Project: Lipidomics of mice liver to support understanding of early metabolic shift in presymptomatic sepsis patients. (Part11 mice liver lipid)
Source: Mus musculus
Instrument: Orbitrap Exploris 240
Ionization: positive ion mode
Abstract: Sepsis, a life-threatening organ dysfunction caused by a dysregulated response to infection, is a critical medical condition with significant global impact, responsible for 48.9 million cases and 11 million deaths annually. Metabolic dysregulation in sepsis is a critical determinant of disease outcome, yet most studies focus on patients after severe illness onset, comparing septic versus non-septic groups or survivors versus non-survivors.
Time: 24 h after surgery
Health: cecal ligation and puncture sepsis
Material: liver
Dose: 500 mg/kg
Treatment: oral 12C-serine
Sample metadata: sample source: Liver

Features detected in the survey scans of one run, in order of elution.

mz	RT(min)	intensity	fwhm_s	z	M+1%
730.537	6.63	3.7e5	8	1	75
214.918	6.63	3.3e5	5	-	-
819.575	6.63	2.0e5	5	-	-
370.355	6.65	1.4e6	9	-	-
904.590	6.65	4.1e5	7	-	-
820.585	6.65	4.0e5	5	1	53
766.575	6.65	4.0e5	5	-	-
858.600	6.66	7.3e5	7	1	68
578.478	6.66	7.2e5	5	-	-
723.050	6.66	5.8e5	3	-	-
878.574	6.66	3.4e5	4	-	-
371.101	6.67	4.6e5	3	-	-
990.525	6.71	6.3e5	3	-	-
716.513	6.72	1.2e6	11	-	-
1270.317	6.74	1.4e6	6	-	-
847.533	6.74	9.1e5	9	-	-
929.592	6.75	9.8e5	7	-	-
782.610	6.75	4.0e5	6	-	-
201.639	6.76	1.3e6	7	-	-
763.509	6.76	1.3e6	10	-	-
793.020	6.76	1.2e6	6	-	-
859.537	6.78	1.3e6	7	-	-
1195.299	6.78	1.3e6	6	-	-
422.762	6.78	1.3e6	10	2	64
227.449	6.78	1.2e6	8	-	-
827.050	6.80	8.5e5	8	-	-
958.510	6.81	7.9e5	7	-	-
990.525	6.82	7.2e5	5	-	-
892.533	6.82	5.9e5	3	-	-
913.527	6.83	7.9e5	4	-	-
886.512	6.84	7.3e5	4	-	-
963.533	6.85	8.2e5	3	-	-
793.555	6.85	5.5e5	4	-	-
865.626	6.87	2.6e5	5	-	-
778.580	6.88	3.1e5	5	-	-
371.101	6.88	2.6e5	20	-	-
558.421	6.88	1.5e5	15	-	-
283.175	6.88	1.4e5	18	-	-
776.579	6.91	6.6e5	7	-	-
604.493	6.91	3.6e5	5	-	-
408.369	6.91	1.3e5	13	-	-
625.423	6.92	2.9e5	7	-	-
632.525	6.93	2.4e5	4	-	-
572.437	6.93	1.6e5	5	-	-
394.353	6.93	1.5e5	9	-	-
730.534	6.93	1.5e5	9	-	-
988.548	6.94	3.9e5	8	1	64
795.573	6.94	2.7e5	7	-	-
274.274	6.94	2.0e5	19	-	-
554.176	6.94	1.9e5	9	-	-
922.556	6.95	4.8e5	9	1	46
760.628	6.95	3.8e5	7	1	44
855.068	6.95	1.3e5	6	-	-
916.537	6.96	7.9e5	9	1	47
435.770	6.96	4.3e5	8	-	-
805.621	6.96	2.8e5	7	-	-
851.559	6.96	2.4e5	5	2	63
1016.541	6.96	2.0e5	8	-	-
512.416	6.96	2.0e5	8	-	-
729.528	6.96	1.7e5	6	-	-
905.670	6.96	1.4e5	8	-	-
520.486	6.96	1.1e5	12	-	-
858.526	6.97	1.2e6	7	1	54
790.538	6.97	4.7e5	9	1	57
984.525	6.97	2.7e5	9	1	56
737.641	6.97	2.1e5	7	-	-
394.317	6.97	2.1e5	7	-	-
804.491	6.97	1.8e5	11	-	-
792.088	6.97	1.5e5	5	-	-
958.442	6.97	1.5e5	7	-	-
855.624	6.97	1.3e5	4	-	-
368.425	6.97	1.3e5	13	-	-
600.468	6.97	1.2e5	10	-	-
874.491	6.98	6.1e5	8	1	45
896.473	6.98	3.3e5	8	1	56
350.893	6.98	2.3e5	18	-	-
939.543	6.98	2.3e5	7	-	-
208.149	6.98	1.9e5	9	-	-
864.527	6.98	1.8e5	9	-	-
528.410	6.98	1.7e5	18	-	-
909.633	6.98	1.3e5	5	-	-
764.522	6.99	9.8e5	9	1	56
890.638	6.99	3.1e5	9	1	66
906.506	6.99	2.0e5	11	-	-
331.248	6.99	1.9e5	13	-	-
596.223	6.99	1.3e5	7	-	-
978.762	6.99	1.2e5	9	-	-
212.143	6.99	1.2e5	12	-	-
228.105	7.00	1.9e5	18	-	-
710.396	7.00	1.2e5	4	-	-
335.279	7.00	1.2e5	8	-	-
741.657	7.00	1.1e5	7	-	-
729.590	7.02	7.2e5	8	1	49
752.522	7.02	5.4e5	9	1	52
765.059	7.02	1.8e5	5	-	-
774.567	7.02	1.6e5	4	-	-
553.408	7.02	1.2e5	5	-	-
500.748	7.02	1.2e5	5	-	-
791.844	7.02	1.2e5	5	-	-
792.591	7.03	6.6e5	7	1	48
859.603	7.03	1.9e5	9	-	-
220.935	7.03	1.2e5	16	-	-
360.363	7.04	4.4e5	21	-	-
714.507	7.05	8.1e5	8	1	46
476.306	7.05	1.4e5	11	-	-
660.491	7.06	1.3e5	9	-	-
521.328	7.06	1.2e5	9	-	-
862.559	7.06	1.2e5	5	1	57
702.507	7.07	3.6e5	9	1	47
245.100	7.07	1.4e5	16	-	-
662.232	7.08	2.5e5	7	-	-
214.918	7.09	2.6e5	18	-	-
572.437	7.09	1.3e5	10	-	-
288.922	7.10	2.2e5	16	-	-
816.505	7.11	3.2e5	5	1	52
242.121	7.11	1.7e5	18	-	-
282.905	7.13	2.4e5	18	-	-
892.539	7.13	1.4e5	9	-	-
609.326	7.14	2.0e5	5	1	40
884.492	7.14	1.7e5	6	-	-
732.665	7.14	1.2e5	4	-	-
732.485	7.15	2.9e5	5	-	-
931.529	7.16	3.3e5	3	1	69
736.568	7.16	2.9e5	5	-	-
632.400	7.16	1.9e5	5	-	-
510.488	7.17	5.8e5	4	-	-
492.478	7.17	5.3e5	4	-	-
371.241	7.17	4.9e5	20	-	-
297.083	7.17	1.3e5	11	-	-
771.516	7.18	4.6e5	3	-	-
224.128	7.19	9.4e5	26	-	-
925.512	7.20	1.3e6	5	1	59
822.527	7.20	1.2e6	4	-	-
300.145	7.20	4.6e5	22	-	-
410.762	7.22	1.4e6	10	-	-
796.584	7.24	1.4e6	13	-	-
388.394	7.24	1.3e6	3	-	-
227.448	7.25	1.2e6	8	-	-
866.524	7.26	1.2e6	12	-	-
227.452	7.28	1.4e6	10	-	-
1175.279	7.29	1.0e6	5	-	-
838.615	7.32	1.1e6	3	-	-
1185.344	7.32	1.1e6	5	-	-
794.564	7.33	9.0e5	3	-	-
805.052	7.34	1.3e6	3	-	-
872.539	7.38	6.9e5	5	-	-
817.559	7.39	5.6e5	4	-	-
966.528	7.39	4.1e5	4	-	-
889.528	7.39	4.0e5	5	1	73
371.240	7.41	4.0e5	5	-	-
892.537	7.42	5.7e5	6	1	77
915.543	7.42	4.5e5	4	-	-
964.546	7.42	3.6e5	4	-	-
808.506	7.43	1.2e6	4	-	-
898.554	7.43	4.6e5	5	-	-
300.145	7.43	4.4e5	5	-	-
828.552	7.43	4.3e5	6	-	-
727.572	7.44	4.1e5	4	-	-
202.143	7.45	3.3e5	4	-	-
536.504	7.46	7.7e5	3	-	-
794.566	7.47	1.2e6	3	2	75
798.530	7.48	1.3e6	3	-	-
831.656	7.65	9.9e5	4	-	-
1183.834	7.66	1.3e6	5	-	-
1161.851	7.68	1.2e6	4	2	92
914.529	7.68	1.0e6	5	-	-
1203.821	7.68	8.5e5	3	-	-
1169.834	7.69	1.1e6	3	-	-
865.531	7.69	8.4e5	10	-	-
1174.356	7.71	5.6e5	4	2	141
826.548	7.71	4.9e5	3	-	-
791.055	7.73	1.2e6	5	-	-
1209.348	7.73	8.7e5	3	-	-
793.556	7.74	1.2e6	8	2	122
783.071	7.75	1.2e6	7	-	-
940.544	7.75	7.7e5	5	-	-
968.541	7.75	7.2e5	4	-	-
717.588	7.76	1.1e6	9	-	-
804.558	7.76	9.8e5	13	-	-
1208.845	7.77	1.2e6	6	-	-
874.557	7.77	1.2e6	6	1	57
1175.352	7.77	7.5e5	8	-	-
789.596	7.77	6.8e5	4	-	-
936.525	7.77	5.5e5	7	-	-
411.770	7.79	8.8e5	9	-	-
811.596	7.79	6.9e5	12	-	-
842.569	7.79	6.7e5	11	-	-
803.556	7.80	1.0e6	10	2	107
837.553	7.80	5.3e5	7	-	-
1184.805	7.81	5.2e5	7	-	-
1483.049	7.82	8.3e5	6	-	-
857.673	7.82	5.7e5	10	-	-
1151.790	7.82	5.0e5	8	-	-
807.067	7.83	1.2e6	12	-	-
580.494	7.83	9.0e5	8	-	-
759.999	7.83	7.7e5	8	-	-
787.546	7.83	6.3e5	5	-	-
824.472	7.85	8.5e5	9	-	-
1173.316	7.85	8.0e5	6	2	95
742.572	7.85	5.8e5	7	-	-
